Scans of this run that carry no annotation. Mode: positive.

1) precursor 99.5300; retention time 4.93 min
**Dominant [over 40%]** 60.0480, 97.0084, 56.9687
**Intermediate [10 to 40%]** 59.0532, 55.0578
**Minor [up to 10%]** 80.9744, 61.0427

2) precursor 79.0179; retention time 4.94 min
**Dominant [over 40%]** 64.0006
**Intermediate [10 to 40%]** 61.0148

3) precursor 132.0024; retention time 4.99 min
**Dominant [over 40%]** 96.0102, 87.0055, 56.9686
**Intermediate [10 to 40%]** 113.9634, 97.0294, 105.0151, 88.0247, 126.9680, 78.0007, 72.9394
**Minor [up to 10%]** 108.9590, 122.9630, 99.0141, 90.9491, 80.0362, 74.9768, 114.9640, 103.0180, 68.9962, 57.0740, 89.0408, 101.0315, 71.0314, 94.0130, 81.9379, 87.0440, 78.9999, 106.0626, 118.0355, 82.9986, 90.0250, 67.0587, 100.0242, 116.9654, 108.0272, 115.9635

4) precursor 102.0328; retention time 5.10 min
**Dominant [over 40%]** 60.0479
**Intermediate [10 to 40%]** 59.0522, 97.0087, 100.0762, 55.0586
**Minor [up to 10%]** 80.0353, 74.0991, 61.0514, 56.9690

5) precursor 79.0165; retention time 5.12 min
**Dominant [over 40%]** 64.0008
**Intermediate [10 to 40%]** 61.0143
**Minor [up to 10%]** 47.0004

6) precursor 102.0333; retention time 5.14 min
**Dominant [over 40%]** 60.0478, 59.0525
**Intermediate [10 to 40%]** 58.0688, 100.0761, 97.0083, 45.0404, 80.0359
**Minor [up to 10%]** 74.0625, 62.9929, 55.0592, 71.0304, 86.0240, 61.0521, 86.0983

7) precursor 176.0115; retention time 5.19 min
**Dominant [over 40%]** 97.0085, 106.9921, 125.0022
**Intermediate [10 to 40%]** 116.9760, 78.9988
**Minor [up to 10%]** 148.0173, 63.0054, 130.0072, 72.9888, 134.9859, 152.9962, 88.9825, 176.0121, 158.0018, 143.0118, 120.0232, 60.9902, 56.9688, 99.0040

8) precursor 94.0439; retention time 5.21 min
**Dominant [over 40%]** 56.9686, 53.0430
**Intermediate [10 to 40%]** 67.0573, 79.0225, 77.0410, 89.0410
**Minor [up to 10%]** 90.0411, 54.0463

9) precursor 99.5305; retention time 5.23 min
**Dominant [over 40%]** 60.0478, 56.9684
**Intermediate [10 to 40%]** 97.0085, 59.0526, 58.0685
**Minor [up to 10%]** 88.0246, 95.0207, 62.9315, 71.0489, 73.0292

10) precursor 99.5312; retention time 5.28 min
**Dominant [over 40%]** 60.0478, 56.9689, 59.0528
**Intermediate [10 to 40%]** 97.0078, 55.0583
**Minor [up to 10%]** 80.9759, 69.0365, 84.0442, 71.0331

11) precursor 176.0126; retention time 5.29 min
**Dominant [over 40%]** 97.0085, 106.9922, 125.0023, 116.9760
**Intermediate [10 to 40%]** 78.9988
**Minor [up to 10%]** 148.0179, 63.0054, 130.0074, 72.9887, 134.9860, 152.9967, 176.0124, 158.0018, 88.9826, 143.0126, 120.0235, 60.9900, 56.9690, 86.0194, 122.0191

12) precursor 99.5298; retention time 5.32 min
**Dominant [over 40%]** 60.0480, 56.9687
**Intermediate [10 to 40%]** 59.0531, 97.0082, 55.0582
**Minor [up to 10%]** 81.0722, 71.0625, 61.0513, 74.9786

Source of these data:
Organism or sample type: Taonia atomaria
Instrument: LCMS-qTOF
Preparation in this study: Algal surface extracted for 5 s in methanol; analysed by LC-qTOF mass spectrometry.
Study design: Surface metabolites of the brown alga Taonia atomaria were extracted by a brief methanol dip as part of the EMBRC-France EMPREINTES project.
Extract: methanol, 5 s surface dip
Material: algal surface extract
Data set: Taonia atomaria EMPREINTES project
